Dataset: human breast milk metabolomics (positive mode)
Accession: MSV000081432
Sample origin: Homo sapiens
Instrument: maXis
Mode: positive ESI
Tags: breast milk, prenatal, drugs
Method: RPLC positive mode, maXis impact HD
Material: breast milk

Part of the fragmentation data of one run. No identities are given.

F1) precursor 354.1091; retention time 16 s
97.0272 (389)
119.0217 (190)
143.0190 (394)
155.0189 (241)
157.0350 (202)
161.0288 (288)
169.0336 (212)
183.0478 (332)
185.0291 (387)
187.0461 (422)
203.0392 (311)
245.0500 (999)
263.0622 (441)
305.0720 (309)

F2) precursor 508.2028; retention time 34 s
120.0810 (999)
121.0844 (150)
149.0603 (55)
163.0596 (87)
166.0868 (919)
365.1058 (41)

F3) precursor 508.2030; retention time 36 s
120.0813 (999)
121.0844 (173)
131.0490 (67)
149.0604 (75)
166.0870 (882)
167.0891 (197)
365.1024 (44)

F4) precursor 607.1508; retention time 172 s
70.9941 (126)
261.1314 (102)
278.9082 (120)
301.0738 (999)
302.0788 (117)
303.0687 (133)
325.2384 (101)
329.0705 (133)
330.0784 (101)
337.1725 (106)
368.0038 (112)
388.8955 (122)
500.2610 (112)
520.6769 (120)

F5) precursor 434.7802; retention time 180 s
102.0938 (171)
113.0694 (129)
123.1168 (145)
145.0477 (267)
162.0724 (127)
169.0780 (143)
193.1411 (143)
202.0429 (131)
202.1087 (999)
285.1238 (145)
345.8972 (131)
385.2662 (169)
402.2082 (145)
403.2219 (133)

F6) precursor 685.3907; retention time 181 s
91.0570 (125)
99.0478 (101)
110.0711 (116)
123.0568 (102)
145.0494 (218)
202.1075 (999)
267.1144 (101)
279.1374 (104)
284.1935 (134)
362.0793 (102)
367.2265 (110)
403.2118 (150)
496.7771 (101)
685.3886 (533)

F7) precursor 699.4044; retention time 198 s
129.1026 (982)
147.1122 (564)
173.1274 (871)
199.0723 (742)
202.1101 (711)
217.0855 (736)
231.0984 (997)
310.1761 (792)
387.1959 (500)
472.2822 (502)
500.2828 (938)
540.2629 (542)
629.3265 (999)
630.3262 (544)

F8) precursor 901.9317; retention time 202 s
187.1442 (999)
188.1452 (247)
202.1277 (231)
215.1399 (648)
243.0372 (142)
310.1750 (249)
312.1625 (179)
344.1758 (251)
413.2075 (321)
431.2055 (292)
526.2866 (216)
540.2606 (312)
686.8420 (146)
701.3484 (166)

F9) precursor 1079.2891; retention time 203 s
112.0837 (647)
630.0328 (420)
693.7928 (466)
694.2938 (483)
793.3779 (466)
825.7762 (505)
826.4536 (420)
968.9849 (545)
1068.8192 (471)
1069.0559 (727)
1075.2876 (528)
1075.5367 (585)
1076.9463 (414)
1079.2968 (999)

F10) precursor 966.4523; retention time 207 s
195.0741 (278)
199.0687 (277)
213.0871 (670)
231.0987 (999)
310.1748 (321)
326.1728 (889)
327.1772 (301)
330.1641 (424)
344.1827 (369)
421.2064 (297)
439.2181 (370)
473.2239 (360)
540.2667 (537)
542.2462 (321)

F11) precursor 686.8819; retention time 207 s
110.0714 (402)
119.0815 (581)
183.1502 (415)
195.0775 (306)
211.1445 (533)
230.1132 (999)
252.1099 (419)
282.1827 (332)
334.1843 (237)
350.1693 (219)
365.2084 (300)
415.2545 (328)
448.2297 (261)
462.2454 (212)

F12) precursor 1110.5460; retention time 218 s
86.1002 (94)
120.0847 (101)
183.1509 (516)
189.1228 (250)
197.1286 (103)
211.1426 (116)
286.1778 (999)
286.2262 (151)
287.1788 (353)
288.1809 (104)
385.2455 (187)
813.4421 (119)
961.4618 (143)
1013.0944 (97)
